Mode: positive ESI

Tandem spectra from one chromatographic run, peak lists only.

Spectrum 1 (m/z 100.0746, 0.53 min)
98.982|0.24 99.079|0.04 100.074|1.00 100.112|0.04

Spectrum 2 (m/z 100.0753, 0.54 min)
80.973|0.03 100.075|1.00

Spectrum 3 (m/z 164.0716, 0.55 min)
89.058|0.12 103.047|0.04 103.074|0.05 119.047|0.04 120.079|1.00 127.075|0.07 132.035|0.08 132.080|0.04 136.114|0.05 138.053|0.04 139.918|0.06 141.042|0.07 146.068|0.06 146.097|0.05 149.068|0.07 150.050|0.04 155.033|0.04 161.046|0.07 164.069|0.45

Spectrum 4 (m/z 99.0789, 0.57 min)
80.972|0.49 87.003|0.43 97.030|0.28 99.081|1.00

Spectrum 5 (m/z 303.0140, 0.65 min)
108.043|0.04 123.046|0.04 125.060|0.04 145.051|0.06 151.032|0.04 157.091|0.04 169.075|0.04 170.067|0.04 182.025|0.04 184.171|0.04 185.082|0.18 186.090|0.36 188.086|0.04 198.139|0.04 204.032|0.13 219.045|0.06 220.053|0.05 221.060|1.00 222.069|0.05 223.055|0.29 223.986|0.05 224.059|0.05 228.072|0.04 269.025|0.04 301.014|0.10 301.070|0.04 301.126|0.07 303.017|0.05

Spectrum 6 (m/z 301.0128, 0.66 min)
88.074|0.04 121.105|0.05 123.081|0.06 139.065|0.04 141.055|0.04 151.037|0.07 167.012|0.04 167.076|0.05 167.113|0.05 169.059|0.17 181.050|0.06 184.075|0.05 185.045|0.04 185.082|0.13 186.090|0.61 187.083|0.04 219.049|0.08 221.059|1.00 222.068|0.31 223.055|0.38 225.054|0.05 225.105|0.04 271.065|0.05 282.172|0.04 283.088|0.05 283.169|0.05 299.141|0.10 301.015|0.19

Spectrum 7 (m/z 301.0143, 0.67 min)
108.067|0.04 144.101|0.05 151.041|0.05 157.082|0.06 159.078|0.06 160.084|0.05 161.100|0.04 162.076|0.04 168.033|0.04 169.016|0.04 179.065|0.04 179.081|0.04 184.074|0.05 185.084|0.14 186.089|0.45 188.091|0.04 193.099|0.03 203.107|0.06 204.031|0.05 204.057|0.04 214.056|0.04 221.058|1.00 222.061|0.13 223.057|0.14 230.997|0.06 260.047|0.04 267.128|0.04 299.139|0.12

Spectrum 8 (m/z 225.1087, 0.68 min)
95.075|0.09 117.068|0.10 123.075|0.11 130.025|0.11 134.111|0.08 149.058|0.10 153.046|0.11 154.942|0.08 155.077|0.15 160.067|0.10 161.046|0.11 163.027|0.08 165.083|0.10 176.027|0.09 178.082|0.12 179.068|0.11 181.096|0.08 185.044|0.12 187.092|0.12 189.080|0.09 191.030|0.12 197.088|0.13 201.868|0.08 206.082|0.35 207.029|0.10 208.095|0.10 209.084|0.12 225.110|1.00

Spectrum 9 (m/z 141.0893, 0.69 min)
84.993|0.06 85.026|0.08 97.064|1.00 97.986|0.18 98.977|0.09 99.076|0.14 100.014|0.12 103.090|0.08 109.050|0.07 113.044|0.08 120.023|0.09 123.081|0.21 124.045|0.13 124.955|0.08 125.062|0.10 130.042|0.10 138.031|0.09 141.091|0.58

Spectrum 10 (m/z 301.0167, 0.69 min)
128.010|0.04 130.063|0.04 157.084|0.07 159.075|0.04 165.052|0.05 169.070|0.04 183.111|0.03 185.082|0.11 186.090|0.27 187.097|0.05 213.090|0.04 215.055|0.04 219.046|0.06 220.044|0.03 220.069|0.05 221.059|1.00 222.061|0.06 223.056|0.20 224.061|0.04 231.016|0.03 247.088|0.04 266.171|0.03 279.038|0.03 283.081|0.04 299.156|0.07 299.187|0.04 301.013|0.14

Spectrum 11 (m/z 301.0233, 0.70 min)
87.049|0.04 135.083|0.04 141.051|0.04 158.092|0.05 161.129|0.05 172.085|0.05 184.020|0.04 185.084|0.13 186.090|0.33 187.097|0.08 192.032|0.04 204.073|0.04 207.038|0.06 208.992|0.04 211.054|0.05 219.053|0.04 221.058|1.00 222.062|0.18 223.019|0.04 223.055|0.10 229.090|0.04 235.034|0.04 271.107|0.04 273.037|0.04 293.032|0.04 299.074|0.06 299.110|0.06 301.019|0.19

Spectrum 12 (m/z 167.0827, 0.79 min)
84.957|0.40 99.007|0.15 105.041|0.20 107.050|0.15 107.084|0.15 109.069|0.13 111.037|0.14 111.084|0.19 118.925|0.19 120.075|0.18 121.071|0.14 123.044|0.35 123.077|0.13 124.042|0.14 125.063|0.14 125.982|0.21 132.992|0.14 141.051|0.15 143.101|0.14 144.001|0.16 148.073|0.17 149.059|0.15 150.102|0.16 151.044|0.13 153.034|0.14 153.080|0.16 154.037|0.22 158.077|1.00

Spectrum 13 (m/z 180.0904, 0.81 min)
98.103|0.07 109.042|0.05 113.058|0.05 120.082|0.04 125.094|0.06 127.049|0.04 135.045|0.11 136.058|0.07 139.007|0.05 143.038|0.07 143.106|0.23 144.054|0.07 148.037|0.07 151.070|0.07 153.074|0.06 157.082|0.08 158.080|0.08 159.968|0.08 160.970|0.06 162.089|0.09 163.027|0.05 164.082|0.07 166.080|0.07 169.039|0.05 171.086|1.00 172.084|0.06 173.047|0.08 180.093|0.46

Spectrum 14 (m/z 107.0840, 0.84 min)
79.051|0.14 91.053|0.25 97.005|0.08 105.037|0.07 105.061|0.05 107.085|1.00

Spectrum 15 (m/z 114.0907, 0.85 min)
85.063|0.05 85.079|0.11 86.055|0.08 90.946|0.25 95.047|0.11 97.025|0.06 100.942|0.12 114.090|1.00

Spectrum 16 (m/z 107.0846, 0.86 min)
79.051|0.20 81.068|0.04 91.056|0.09 105.025|0.07 105.053|0.06 105.069|0.10 107.084|1.00

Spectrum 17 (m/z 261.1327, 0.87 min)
83.047|0.01 85.064|0.03 113.096|0.01 115.052|0.01 119.135|0.01 137.010|0.01 143.106|0.07 159.092|0.01 162.079|0.07 165.094|0.01 167.082|0.02 171.086|0.23 180.092|0.34 181.057|0.02 181.093|0.02 183.067|0.02 199.064|0.03 199.088|0.01 201.022|0.02 203.000|0.01 212.136|0.01 217.079|0.04 221.082|0.01 225.190|0.01 231.017|0.01 231.087|0.01 237.040|0.02 261.130|1.00

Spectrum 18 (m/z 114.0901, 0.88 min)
86.061|0.04 86.098|0.05 90.947|0.24 94.029|0.05 95.051|0.03 97.061|0.04 114.090|1.00

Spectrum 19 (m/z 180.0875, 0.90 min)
107.084|0.05 118.047|0.05 125.098|0.05 127.050|0.03 143.108|0.06 159.083|0.03 162.079|0.18 170.078|0.14 171.086|1.00 173.081|0.05 180.091|0.44

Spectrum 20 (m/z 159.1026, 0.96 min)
81.044|0.04 81.068|0.06 95.084|0.16 97.064|0.27 99.079|0.10 113.064|0.04 113.095|0.12 116.061|0.04 117.051|0.05 117.088|0.04 123.079|0.14 128.948|0.06 135.947|0.06 136.929|0.03 140.078|0.04 141.091|1.00 142.096|0.04 145.049|0.04 147.015|0.04

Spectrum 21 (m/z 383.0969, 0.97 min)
111.078|0.06 147.036|0.08 157.015|0.06 157.049|0.07 168.090|0.08 181.084|0.27 183.103|0.17 189.052|0.10 202.076|0.07 203.144|0.07 215.021|0.06 221.085|0.13 223.091|0.21 225.112|1.00 225.152|0.07 231.071|0.06 237.985|0.07 255.127|0.07 273.061|0.06 282.067|0.09 285.118|0.07 288.029|0.07 302.099|0.07 302.138|0.07 322.142|0.06 367.131|0.06 381.119|0.16 383.100|0.70

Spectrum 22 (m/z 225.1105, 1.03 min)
93.069|0.04 95.048|0.03 103.078|0.05 113.103|0.04 121.095|0.04 126.053|0.03 132.023|0.04 133.979|0.05 139.111|0.07 141.961|0.04 149.058|0.04 155.081|0.06 158.994|0.05 163.081|0.04 165.118|0.04 165.915|0.03 166.123|0.04 190.130|0.06 192.077|0.04 193.043|0.03 195.076|0.03 203.022|0.04 203.053|0.04 207.084|0.03 207.138|0.03 209.140|0.05 214.999|0.04 225.111|1.00

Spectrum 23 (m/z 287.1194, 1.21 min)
98.100|0.50 117.088|0.54 121.059|0.50 125.088|0.67 132.959|0.52 139.042|0.52 156.107|0.96 160.985|0.71 170.126|0.87 171.031|0.50 182.120|0.48 185.076|0.56 192.064|0.52 197.109|0.50 210.053|0.56 215.068|0.48 219.015|0.46 219.118|0.75 221.050|0.87 229.042|0.48 244.106|0.54 246.981|0.46 249.075|0.48 251.102|1.00 252.122|0.60 264.002|0.50 271.170|0.62 285.174|0.62

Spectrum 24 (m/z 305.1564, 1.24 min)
109.062|0.12 116.054|0.11 125.100|0.07 126.030|0.08 128.072|0.10 137.056|0.11 138.069|0.08 151.024|0.08 152.072|0.08 183.009|0.09 185.102|0.11 187.081|0.08 191.095|0.08 206.091|0.11 223.089|0.08 234.008|0.08 237.102|0.09 254.111|0.12 257.984|0.08 268.076|0.09 269.100|0.09 271.085|0.08 281.188|0.11 284.072|0.08 295.155|0.08 301.798|0.08 303.037|0.15 305.156|1.00

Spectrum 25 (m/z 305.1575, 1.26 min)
96.041|0.03 98.975|0.03 127.075|0.04 137.060|0.10 138.063|0.03 139.075|0.03 141.152|0.03 143.067|0.03 146.101|0.03 148.074|0.03 151.077|0.04 157.045|0.04 176.042|0.06 188.079|0.05 203.182|0.04 209.077|0.06 211.111|0.05 231.151|0.03 235.055|0.03 261.066|0.04 262.056|0.03 269.047|0.04 287.057|0.03 289.150|0.06 290.268|0.04 299.011|0.04 303.099|0.06 305.159|1.00

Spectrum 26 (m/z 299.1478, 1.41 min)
89.060|0.08 115.051|0.09 123.087|0.06 133.082|0.10 137.061|0.07 146.055|0.07 173.014|0.07 176.053|0.10 177.113|0.11 178.118|0.07 183.022|0.08 200.027|0.09 201.092|0.08 210.062|0.08 214.998|0.10 219.093|0.08 221.139|0.14 223.026|0.07 254.160|0.10 264.087|0.10 267.042|0.07 279.057|0.08 281.141|0.07 282.020|0.07 283.175|1.00 293.089|0.09 297.136|0.22 297.197|0.07

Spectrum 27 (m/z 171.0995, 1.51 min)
81.065|0.05 95.046|0.12 112.034|0.07 113.056|0.06 126.032|0.07 127.039|0.07 128.081|0.05 132.001|0.11 135.061|0.07 135.081|0.05 140.010|0.07 141.053|0.06 142.060|0.14 143.057|0.06 143.104|0.07 146.961|0.06 147.044|0.06 149.940|0.07 150.017|0.07 152.084|0.07 153.090|0.11 155.105|0.06 169.045|0.14 171.100|1.00

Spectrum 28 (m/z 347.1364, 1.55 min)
99.082|0.05 110.037|0.05 112.051|0.05 116.041|0.05 123.042|0.07 125.059|0.06 132.082|0.04 151.078|0.05 153.057|0.24 154.060|0.29 154.954|0.05 163.033|0.10 165.042|0.05 171.100|0.04 181.086|0.04 185.082|1.00 186.087|0.10 188.118|0.05 191.066|0.05 200.185|0.04 201.040|0.04 231.105|0.04 293.195|0.05 301.160|0.07 302.085|0.05 310.030|0.04 311.015|0.06 326.033|0.06

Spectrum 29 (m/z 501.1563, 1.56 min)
127.036|0.06 137.054|0.07 155.085|0.05 159.074|0.06 163.080|0.06 165.067|0.08 179.074|0.08 184.082|0.08 185.087|0.12 209.077|0.05 237.088|0.07 264.058|0.05 267.164|0.06 271.112|0.08 274.991|0.05 283.151|0.14 299.278|0.07 300.148|0.08 303.142|0.07 305.087|0.06 311.039|0.07 331.082|0.06 379.078|0.06 382.920|0.06 427.069|0.05 447.230|0.05 453.144|0.10 501.162|1.00

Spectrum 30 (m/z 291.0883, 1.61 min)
119.049|0.05 123.043|0.68 124.048|0.03 139.038|1.00 140.040|0.12 147.044|0.17 151.039|0.07 153.053|0.05 161.057|0.05 165.056|0.22 166.055|0.03 176.063|0.03 179.073|0.05 207.063|0.16 249.059|0.03 249.077|0.03 273.083|0.04 291.087|0.53
